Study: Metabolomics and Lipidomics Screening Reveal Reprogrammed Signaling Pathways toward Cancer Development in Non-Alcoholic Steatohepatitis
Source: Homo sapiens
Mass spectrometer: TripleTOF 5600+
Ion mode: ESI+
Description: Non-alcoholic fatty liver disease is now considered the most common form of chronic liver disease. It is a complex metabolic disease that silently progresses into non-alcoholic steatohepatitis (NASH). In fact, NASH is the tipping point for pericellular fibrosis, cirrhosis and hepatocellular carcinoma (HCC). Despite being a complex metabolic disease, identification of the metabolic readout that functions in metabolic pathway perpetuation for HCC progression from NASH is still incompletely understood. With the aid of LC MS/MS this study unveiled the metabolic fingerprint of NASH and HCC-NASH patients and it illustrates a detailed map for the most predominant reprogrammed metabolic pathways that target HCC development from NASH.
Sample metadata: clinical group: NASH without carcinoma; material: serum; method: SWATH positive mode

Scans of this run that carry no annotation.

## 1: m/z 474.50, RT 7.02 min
120.081	537
147.066	299
207.030	268
221.085	412
233.164	614
261.160	409
295.101	229
341.017	849
342.016	342
369.125	339
429.090	425
430.089	235
431.085	199
445.118	632
445.255	539
446.119	299
447.113	224
451.182	224
453.245	999
453.751	453
461.187	223
461.275	333
462.257	244
463.291	218
464.238	439
465.173	351
467.186	348
469.198	212

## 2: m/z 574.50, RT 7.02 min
221.082	96
409.204	124
417.217	151
475.296	130
487.288	145
505.301	188
506.305	116
541.300	97
545.245	128
552.239	128
553.192	129
553.238	351
554.248	182
555.238	999
556.252	441
557.251	452
559.249	480
559.308	290
560.251	118
560.290	175
561.265	941
562.272	352
565.278	138
567.222	149
569.213	578
570.219	326
571.230	331
572.342	580

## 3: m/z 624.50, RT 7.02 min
221.085	60
281.054	40
355.066	210
400.989	37
513.311	38
527.280	44
531.316	102
543.264	47
598.362	87
599.366	53
604.355	44
607.220	40
610.181	325
610.336	40
611.180	171
611.278	128
612.182	119
612.331	117
613.200	56
613.256	40
613.334	40
614.186	39
614.352	108
615.263	44
616.372	999
617.264	56
617.373	374
618.375	154

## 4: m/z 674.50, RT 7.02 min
341.026	62
355.070	71
429.091	102
430.094	56
545.290	53
616.369	200
617.375	104
638.347	62
645.399	67
653.354	83
654.334	836
655.235	52
655.338	422
656.363	999
657.267	61
657.368	429
658.366	210
659.281	117
661.271	71
662.389	111
666.346	67
667.383	139
668.351	105
669.373	53
670.341	417
671.240	51
671.334	127
672.342	777

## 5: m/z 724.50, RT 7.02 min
617.291	349
681.382	262
700.360	386
701.306	402
703.312	358
704.420	312
706.355	535
707.304	537
707.426	373
708.365	314
711.364	659
712.265	389
713.351	420
715.249	300
715.306	391
715.404	568
716.366	346
717.404	407
718.430	271
719.366	830
720.415	753
721.398	999
721.648	572
721.888	408
722.137	363
722.332	361

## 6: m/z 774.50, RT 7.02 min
725.421	240
727.433	330
728.446	220
753.214	182
753.406	335
754.265	162
754.423	388
755.398	316
756.391	263
756.500	193
757.385	500
758.233	398
758.413	481
759.223	225
759.303	163
759.399	174
761.305	307
761.437	329
763.395	256
764.431	893
764.664	204
765.411	999
766.402	299
767.434	845
768.417	371
769.391	512
770.406	258
771.366	237

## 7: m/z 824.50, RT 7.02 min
112.894	332
357.063	340
517.208	182
573.309	362
575.285	192
612.533	198
654.332	204
671.326	207
688.463	210
730.406	216
766.387	221
766.505	221
802.367	622
803.457	283
808.402	999
808.702	227
809.131	284
809.332	828
809.438	315
809.872	227
810.435	458
812.385	515
813.412	372
814.511	228
819.295	432
819.476	229
822.398	978

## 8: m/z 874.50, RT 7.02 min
206.980	232
774.493	164
802.369	199
851.708	345
852.031	746
852.385	999
852.717	366
853.038	183
853.359	264
854.438	240
855.450	195
859.021	219
859.697	276
860.057	184
860.258	206
861.509	462
862.295	242
862.522	613
863.518	278
864.383	207
865.385	267
865.723	521
866.380	359
866.447	184
867.581	266
868.429	369
869.413	324
871.447	174

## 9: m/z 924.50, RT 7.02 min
888.455	46
901.421	36
903.555	30
904.350	55
905.485	999
906.010	30
906.242	77
906.323	75
906.473	623
907.226	30
907.478	215
908.000	30
908.281	79
908.482	52
909.256	37
910.468	55
911.446	37
912.662	43
913.494	37
916.416	49
918.328	31
919.531	37
920.382	56
920.476	49
921.369	31
921.540	43
922.021	68
922.520	43

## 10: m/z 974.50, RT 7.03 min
955.383	184
957.382	196
957.622	184
957.886	184
958.431	381
961.536	756
961.859	849
962.192	768
962.521	999
962.835	244
963.181	232
963.474	186
964.664	279
968.457	280
969.512	267
972.583	937
972.916	209
974.500	222

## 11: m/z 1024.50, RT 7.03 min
206.986	243
969.415	237
992.130	192
992.432	192
1000.665	218
1000.948	241
1002.588	530
1004.461	194
1004.763	534
1005.123	193
1005.431	999
1005.777	317
1005.914	338
1006.090	436
1006.778	266
1007.464	365
1008.484	193
1009.377	193
1009.823	193
1011.421	435
1013.057	366
1016.260	194
1016.629	194
1018.389	537
1019.510	391
1019.810	194
1021.439	389
1021.525	243

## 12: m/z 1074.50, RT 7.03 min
112.893	134
206.979	172
285.105	181
896.200	143
1033.457	268
1052.439	292
1054.089	193
1055.303	175
1056.061	155
1057.507	232
1058.694	155
1060.805	310
1061.299	155
1062.197	233
1063.993	311
1064.143	999
1064.506	488
1064.834	527
1065.147	351
1066.117	194
1066.698	350
1068.636	156
1070.133	350
1070.441	567
1071.438	196
1072.139	273
1072.363	156
